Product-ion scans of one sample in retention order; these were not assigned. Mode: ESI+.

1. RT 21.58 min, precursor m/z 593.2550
177.1920 301
191.1277 182
505.2263 186
533.2552 999

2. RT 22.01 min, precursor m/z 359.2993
57.0736 59
67.0531 198
69.0695 131
71.0848 999
72.0874 141
75.0405 47
81.0696 416
83.0866 319
85.1016 939
89.0669 52
95.0848 790
96.0908 51
97.1004 243
99.1143 137
100.1197 56
109.1026 330
111.1176 205
113.1347 86
123.1155 250
125.1305 57
127.1471 74
151.1433 60
249.2554 60
267.2634 203
285.2782 79
304.2949 49
341.3077 148
342.3058 54

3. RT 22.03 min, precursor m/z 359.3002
57.0714 52
67.0539 191
69.0682 198
71.0854 999
72.0859 48
81.0702 453
83.0838 326
85.1010 877
86.1071 88
93.0711 51
95.0858 597
96.0868 56
97.0999 287
99.1150 142
109.1010 356
111.1162 200
113.1304 79
123.1181 145
137.1286 99
165.1678 55
249.2495 53
267.2722 284
268.2693 46
268.3199 35
285.2710 136
286.2914 47
341.3065 194
342.3231 38

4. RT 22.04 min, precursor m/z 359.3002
57.0706 98
67.0548 130
68.0610 43
69.0697 150
71.0853 999
72.0886 44
81.0691 293
83.0857 300
85.1005 636
89.0610 42
95.0855 616
96.0896 89
97.1000 302
99.0781 35
99.1169 103
109.1012 372
111.1164 111
113.1362 68
123.1171 208
127.1459 61
137.1360 75
146.1308 42
151.1460 49
249.2745 46
267.2654 186
285.2830 54
341.3066 184
342.3001 53

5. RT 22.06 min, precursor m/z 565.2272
209.1483 316
241.0341 380
243.2083 393
267.2522 619
385.7811 361
387.2728 999

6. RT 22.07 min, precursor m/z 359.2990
57.0715 111
67.0554 86
67.0750 55
69.0680 208
71.0850 999
75.0439 84
81.0700 293
83.0838 417
85.1011 951
89.0580 63
95.0854 634
97.1022 348
99.1165 115
103.0762 88
109.1028 264
110.1048 73
111.1179 67
113.1315 77
117.0911 57
123.1156 181
125.1323 52
127.1481 65
137.1298 136
267.2663 146
268.2858 50
285.2802 60
303.2905 59
341.3033 172

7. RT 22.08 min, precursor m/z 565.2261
149.1210 920
201.1438 793
319.0589 999
366.7155 777
493.2028 793

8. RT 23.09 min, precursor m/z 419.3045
93.0694 62
107.0818 140
121.0620 64
133.1003 80
134.0947 59
135.1142 113
136.1428 53
161.0966 126
162.1153 56
179.1055 999
180.1121 74
220.1394 52
376.2503 64

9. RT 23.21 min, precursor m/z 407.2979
71.0947 43
93.0714 79
107.0865 88
121.0641 97
133.1029 239
134.0992 96
135.1196 158
151.1044 44
161.0935 229
162.1077 57
179.1057 999
180.1053 60

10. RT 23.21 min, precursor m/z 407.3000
93.0700 116
107.0847 192
111.0769 54
121.0638 166
133.1027 175
134.1006 49
135.1138 209
137.0586 52
161.0939 275
179.1056 999
180.1112 60
197.1164 75
391.2806 53

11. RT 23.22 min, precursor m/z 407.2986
93.0677 113
107.0833 160
108.0894 41
121.0629 78
133.1009 132
135.1199 151
137.0552 34
161.0906 206
162.0984 60
179.1067 999
180.1135 106

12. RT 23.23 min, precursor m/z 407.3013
91.0523 100
93.0691 73
107.0834 142
109.0637 42
121.0648 51
123.0504 46
133.1019 226
135.1200 148
136.1253 43
151.1148 47
161.0967 303
162.0978 55
179.1060 999
180.1086 160
197.1185 60

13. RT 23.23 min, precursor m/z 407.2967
77.0462 43
93.0710 128
105.0662 54
107.0875 243
121.0636 62
123.0576 37
123.1131 40
133.1008 259
135.1162 125
147.0818 39
161.0952 347
162.1032 111
179.1056 999
179.1649 67
180.1088 236
181.1135 47
229.2211 57
236.0736 45

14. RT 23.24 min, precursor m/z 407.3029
93.0724 59
105.0770 35
107.0858 167
107.1116 34
123.1129 39
133.1008 169
134.1023 32
135.1171 134
137.0736 32
137.0978 44
151.1085 42
151.1417 33
161.0928 175
162.1010 67
179.1057 999
180.1101 153
197.1170 111
229.2166 35
374.2515 41

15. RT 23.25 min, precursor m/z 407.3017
93.0694 64
105.0708 90
107.0867 138
109.0956 55
110.1009 39
121.0686 57
133.0984 322
135.1159 138
135.1580 49
161.0952 335
162.0937 43
179.1071 999
180.1078 205
229.2101 44
308.2440 44

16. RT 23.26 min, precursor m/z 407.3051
77.0402 43
93.0686 80
105.0703 61
107.0848 212
121.0641 68
125.0558 56
133.1007 255
134.1112 48
135.1178 216
137.0874 42
161.0960 434
162.0934 56
179.1071 999
180.1105 88
197.1187 42

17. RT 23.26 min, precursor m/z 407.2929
93.0681 71
95.0830 57
107.0850 206
119.0765 50
121.0632 67
123.0409 48
133.1032 184
134.1031 52
135.1181 127
136.1219 63
137.0612 47
151.1084 66
161.0949 350
179.1049 999
180.1107 165
197.1173 86

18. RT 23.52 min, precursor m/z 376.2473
87.0575 449
292.2005 999
293.1870 644
302.1929 601

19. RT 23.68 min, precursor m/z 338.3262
67.0536 147
69.0694 617
71.0847 344
81.0689 259
83.0844 999
85.0993 323
86.0597 90
93.0712 108
95.0858 330
97.0630 273
97.1011 613
100.0740 290
107.0863 162
109.0984 171
111.0787 248
111.1169 257
114.0917 252
121.1015 234
125.0967 157
125.1297 116
128.1062 191
135.1158 276
139.1097 112
142.1238 108
149.1338 211
153.1273 89
303.3035 94
321.3069 112

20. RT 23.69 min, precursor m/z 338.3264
67.0525 165
69.0698 889
71.0846 421
79.0536 130
81.0695 335
83.0857 999
85.1013 317
86.0592 250
93.0693 207
95.0846 442
97.0657 243
97.1012 895
100.0753 472
107.0856 242
109.1013 285
111.0790 305
111.1174 399
114.0910 450
121.1012 202
123.1163 168
125.0964 223
125.1306 137
128.1063 260
135.1161 280
142.1230 176
149.1307 214
153.1254 129
163.1494 136

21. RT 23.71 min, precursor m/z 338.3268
67.0535 183
69.0698 662
71.0852 473
81.0689 461
83.0845 999
85.1014 222
86.0597 233
93.0692 163
95.0851 519
97.0654 235
97.1009 797
100.0762 257
107.0861 223
109.1007 308
111.0817 267
111.1163 363
114.0916 461
121.1023 240
123.1155 151
125.0950 219
125.1312 102
128.1061 229
135.1175 347
139.1121 125
142.1225 117
149.1333 158
156.1378 142
163.1467 121

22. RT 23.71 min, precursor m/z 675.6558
97.0988 45
226.2089 37
228.2223 34
321.3117 102
322.3105 58
323.3417 45
338.3411 999
339.3455 179
340.3442 37

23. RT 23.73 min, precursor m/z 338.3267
67.0541 179
69.0693 813
71.0853 449
81.0695 421
83.0849 999
85.1001 263
86.0596 196
93.0693 210
95.0850 544
97.0645 300
97.1010 935
98.1010 105
100.0763 363
107.0857 171
109.1020 277
111.0788 310
111.1169 350
114.0912 433
121.1019 260
123.1192 138
125.0967 175
128.1058 301
135.1154 281
139.1118 143
142.1225 162
149.1319 204
156.1377 125
163.1495 136

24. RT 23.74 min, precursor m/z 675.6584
226.2206 35
303.2977 39
321.3124 100
338.3397 999
339.3449 205
341.3597 40

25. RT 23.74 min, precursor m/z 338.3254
67.0544 197
69.0698 856
71.0853 380
81.0694 555
83.0858 999
85.1010 298
86.0609 222
93.0699 197
95.0848 547
97.0645 246
97.1011 847
100.0746 476
107.0845 206
109.1003 407
111.0791 358
111.1165 369
114.0900 382
121.1009 382
123.1154 197
125.0962 208
125.1334 114
128.1070 259
135.1165 346
139.1134 148
142.1239 125
149.1326 227
163.1500 116
303.3034 122

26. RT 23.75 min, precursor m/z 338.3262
67.0539 177
69.0690 800
71.0854 324
81.0693 402
83.0850 999
85.1012 296
86.0602 195
93.0686 211
95.0857 486
97.0639 278
97.1010 905
98.1038 100
100.0752 335
107.0867 140
109.1011 270
111.0808 238
111.1168 314
114.0916 363
121.1003 334
125.0943 226
125.1322 102
128.1070 282
135.1166 289
139.1101 163
142.1213 133
149.1317 190
163.1492 134
177.1628 100

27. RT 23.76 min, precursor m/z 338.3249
67.0543 160
69.0691 889
71.0849 437
79.0536 134
81.0695 511
83.0851 999
85.1006 359
86.0604 226
93.0687 205
95.0850 599
97.0640 240
97.1008 880
100.0757 480
107.0859 229
109.1004 312
111.0810 315
111.1168 424
114.0917 428
121.1017 239
123.1176 192
125.0944 296
125.1306 114
128.1064 207
135.1173 377
139.1088 178
142.1234 182
149.1327 250
163.1471 134

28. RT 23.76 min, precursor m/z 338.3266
67.0539 127
69.0696 759
71.0844 467
72.0806 113
79.0532 96
81.0695 348
83.0851 999
85.1008 257
86.0600 144
93.0695 204
95.0853 347
97.0644 249
97.1007 823
100.0762 335
107.0856 199
109.1008 343
111.0810 240
111.1160 245
114.0910 380
121.0998 251
123.1149 184
125.0951 223
128.1075 211
135.1176 268
139.1119 128
142.1219 102
149.1325 208
163.1469 126

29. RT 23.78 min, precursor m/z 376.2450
209.1283 289
292.1990 433
293.1858 346
293.2518 300
302.1841 999

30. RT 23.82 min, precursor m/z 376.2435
209.1339 338
292.1957 588
293.1989 548
302.1877 999
303.1813 348

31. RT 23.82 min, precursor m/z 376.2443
112.0703 202
209.1341 421
292.1987 421
293.1993 248
294.2200 231
302.1844 999
358.2364 392

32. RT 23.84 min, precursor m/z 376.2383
209.1281 225
218.1414 166
275.1603 182
292.2010 999
293.1805 423
302.1848 968
303.1697 160
358.2516 172

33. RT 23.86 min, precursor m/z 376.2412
209.1327 497
292.2034 244
292.2471 507
293.1822 634
302.1857 999
303.1951 312
374.2328 317

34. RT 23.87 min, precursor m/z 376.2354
209.1334 308
218.1328 287
275.1788 436
275.2235 276
292.1993 473
293.1859 314
293.2505 409
302.1896 999

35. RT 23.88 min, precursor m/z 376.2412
210.1380 281
293.1827 999
298.1082 303
302.1915 718

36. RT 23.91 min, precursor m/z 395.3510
69.0674 73
81.0707 149
85.1033 82
93.0739 56
95.0837 117
97.1014 52
105.0738 83
107.0849 46
109.1028 90
111.1168 89
133.1042 51
145.1064 88
147.1210 92
148.1161 71
150.1325 50
159.1145 119
161.1290 78
173.1615 47
185.1325 73
213.1602 81
213.2113 58
261.2596 49
275.2775 52
281.2544 51
363.1493 55
376.2555 999
377.2582 506
378.2676 106

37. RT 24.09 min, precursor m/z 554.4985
79.0523 36
81.0670 78
83.0859 53
93.0688 580
95.0834 148
97.0646 82
99.1142 37
107.0842 756
108.0876 39
109.0989 98
135.1167 999
136.1217 77
153.1277 302
204.1600 53
273.2181 35
349.3441 41

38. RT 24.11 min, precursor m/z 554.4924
59.0455 38
79.0525 62
81.0691 45
91.0519 41
93.0695 644
94.0723 56
95.0850 175
97.0656 246
107.0845 689
108.0879 69
109.1016 112
135.1170 999
135.1714 50
136.1177 136
137.1512 48
153.1274 428
154.1326 65
155.1099 38

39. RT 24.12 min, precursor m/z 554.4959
77.0369 49
85.1004 59
91.0522 56
92.0608 44
93.0699 617
94.0710 61
95.0838 181
97.0633 132
98.0684 37
105.0679 41
107.0850 802
109.0984 117
135.1175 999
136.1217 76
144.1184 40
153.1257 428
154.1298 79
200.1752 44
341.3023 37
349.3397 46

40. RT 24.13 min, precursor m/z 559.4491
175.1328 273
259.1097 263
407.3448 999
408.3477 273

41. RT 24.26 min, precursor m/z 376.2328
209.1257 482
292.1942 999
293.1881 769
302.1812 918
302.2711 362

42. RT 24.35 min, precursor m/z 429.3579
71.0429 158
81.0686 169
85.1059 129
93.0685 178
95.0854 216
98.1019 120
109.0988 219
111.1133 176
113.0608 156
137.0967 120
143.0856 124
145.0974 189
155.1064 999
173.1224 214
175.1172 126
239.2242 244
303.2208 110
304.2307 140
393.3569 183
394.3505 110
411.3513 327
411.3933 207
412.3641 149
412.4231 140

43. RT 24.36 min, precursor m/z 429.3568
81.0698 296
83.0853 471
95.0872 245
107.0856 171
109.0986 168
111.1130 397
121.0967 336
123.1120 202
149.0901 171
155.1065 999
156.1084 592
159.1134 215
175.1158 198
185.1346 165
193.1194 192
229.1941 192
261.2228 188
271.2110 222
284.3051 165
285.2661 249
289.2078 202
393.3473 195
394.4034 175
411.3612 383
412.3567 245

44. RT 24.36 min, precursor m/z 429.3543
69.0674 279
71.0842 253
81.0693 324
81.0928 185
83.0861 241
95.0860 145
109.0991 427
113.0596 159
123.1139 335
137.0949 131
155.1061 999
159.1141 169
173.1151 284
175.1126 202
177.1257 124
179.1846 138
205.1803 136
217.1559 141
247.2846 122
303.2629 124
304.2986 122
393.3440 249
411.3600 422

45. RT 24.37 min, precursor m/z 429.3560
69.0681 192
71.0872 195
81.0662 247
85.1014 238
93.0692 210
99.1199 213
107.0836 177
109.0718 192
109.1006 716
111.1173 222
121.1012 210
125.0601 165
137.1328 414
151.1467 250
152.1187 189
155.1058 999
175.1075 207
177.1266 228
189.1616 168
199.1389 180
221.2260 210
229.1621 152
253.1915 195
292.3141 213
353.3068 195
393.3471 347
411.3684 426
412.3703 161

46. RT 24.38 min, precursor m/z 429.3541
69.0696 558
71.0850 449
81.0684 441
83.0834 279
85.0660 279
95.0845 549
97.0629 233
107.0854 295
109.0991 774
119.0860 204
137.1258 275
147.1120 208
155.1053 999
155.1459 221
173.1165 533
225.1604 241
233.2211 246
271.2716 212
395.3878 275
411.3727 541

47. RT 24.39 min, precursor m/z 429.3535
71.0815 356
81.0688 755
95.0847 593
109.1020 618
123.1179 400
125.0565 400
125.1402 318
145.1024 749
155.1064 999
155.1481 412
167.0803 312
171.1120 362
175.1136 393
177.1563 618
213.1602 500
239.2312 325
253.1886 481
275.2853 537
331.2909 343
393.4211 493
394.3468 343
395.3363 318
411.3628 918
412.3599 518

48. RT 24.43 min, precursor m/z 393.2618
358.2634 34
376.2556 999
377.2588 272
378.2622 46

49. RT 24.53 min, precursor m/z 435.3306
93.0708 139
107.0848 67
119.0854 58
133.1020 129
134.1060 48
135.1219 85
136.1348 48
151.1103 53
161.0951 83
179.1064 999
180.1094 66
197.1107 64

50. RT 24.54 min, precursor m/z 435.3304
93.0700 56
105.0686 76
107.0851 138
131.0840 48
133.1017 113
135.1142 157
161.0953 267
162.1051 59
179.1067 999
180.1096 143
193.0833 44
377.2416 52

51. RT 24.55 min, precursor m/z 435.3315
59.0534 40
93.0707 38
107.0829 121
108.0969 55
133.1037 215
135.1222 97
136.1177 39
137.0625 44
151.1050 38
161.0931 167
179.1063 999
180.1085 190
239.2198 54
257.2469 46

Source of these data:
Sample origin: Eremophila punicea
Acquired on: micrOTOF-Q II
Study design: Leaf extracts of 291 species and subspecies of the plant tribe Myoporeae, mainly Eremophila, were profiled by untargeted LC-MS/MS to build a molecular network of chemical diversity. Samples are grouped by phylogenetic clade, leaf traits, pollination, distribution and traditional use. Pooled QC samples are included.
Material: leaf extract
Phylogenetic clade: h10
Setting: eremean
Title: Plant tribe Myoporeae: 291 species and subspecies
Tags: Eremophila, Scrophulariaceae, Myoporeae, diterpenoid, serrulatane, viscidane
